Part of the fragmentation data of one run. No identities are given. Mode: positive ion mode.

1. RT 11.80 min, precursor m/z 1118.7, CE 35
| mass/charge | abundance |
| ---: | ---: |
| 840.6 | 126 |
| 987.1 | 150 |
| 1086.6 | 999 |

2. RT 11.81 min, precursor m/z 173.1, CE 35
| mass/charge | abundance |
| ---: | ---: |
| 127.2 | 51 |
| 132.1 | 999 |
| 150.1 | 58 |
| 152.3 | 142 |
| 155.2 | 129 |
| 156.2 | 74 |

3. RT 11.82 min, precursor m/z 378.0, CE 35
| mass/charge | abundance |
| ---: | ---: |
| 309.9 | 999 |

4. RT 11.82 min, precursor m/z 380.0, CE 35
| mass/charge | abundance |
| ---: | ---: |
| 311.9 | 999 |

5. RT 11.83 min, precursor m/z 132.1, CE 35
| mass/charge | abundance |
| ---: | ---: |
| 86.3 | 999 |

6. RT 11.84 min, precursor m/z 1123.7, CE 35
| mass/charge | abundance |
| ---: | ---: |
| 995.6 | 83 |
| 1038.6 | 41 |
| 1065.7 | 119 |
| 1066.6 | 999 |
| 1096.7 | 41 |
| 1106.7 | 256 |

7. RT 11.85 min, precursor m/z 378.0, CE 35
| mass/charge | abundance |
| ---: | ---: |
| 309.9 | 999 |

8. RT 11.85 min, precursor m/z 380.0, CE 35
| mass/charge | abundance |
| ---: | ---: |
| 311.2 | 214 |
| 312.0 | 999 |

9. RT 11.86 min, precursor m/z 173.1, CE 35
| mass/charge | abundance |
| ---: | ---: |
| 59.3 | 70 |
| 117.2 | 52 |
| 127.1 | 91 |
| 132.1 | 999 |
| 145.1 | 47 |
| 150.2 | 56 |
| 152.3 | 127 |
| 155.2 | 102 |
| 156.2 | 63 |
| 160.8 | 44 |

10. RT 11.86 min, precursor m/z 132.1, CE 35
| mass/charge | abundance |
| ---: | ---: |
| 86.3 | 999 |

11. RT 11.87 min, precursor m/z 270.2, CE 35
| mass/charge | abundance |
| ---: | ---: |
| 136.1 | 436 |
| 137.3 | 530 |
| 138.2 | 537 |
| 150.2 | 134 |
| 154.5 | 80 |
| 156.3 | 104 |
| 157.3 | 80 |
| 166.2 | 144 |
| 168.2 | 212 |
| 185.1 | 348 |
| 186.4 | 100 |
| 189.4 | 113 |
| 204.0 | 423 |
| 210.3 | 107 |
| 213.3 | 87 |
| 222.3 | 210 |
| 224.1 | 471 |
| 226.1 | 158 |
| 227.9 | 118 |
| 233.5 | 107 |
| 238.2 | 137 |
| 242.1 | 918 |
| 251.2 | 653 |
| 252.2 | 999 |
| 253.1 | 849 |
| 254.3 | 106 |
| 255.2 | 439 |
| 260.2 | 237 |

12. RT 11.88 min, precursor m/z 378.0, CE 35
| mass/charge | abundance |
| ---: | ---: |
| 309.9 | 999 |

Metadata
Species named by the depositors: Arabidopsis thaliana
MS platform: LTQ-FT (Thermo Fisher Scientific)
Sample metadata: organism: Arabidopsis thaliana; genotype: wild-type; isolate: KDRI2022_SE20_AT0001; tissue: leaf
Dataset: Arabidopsis thaliana leaf metabolite analysis for a software test
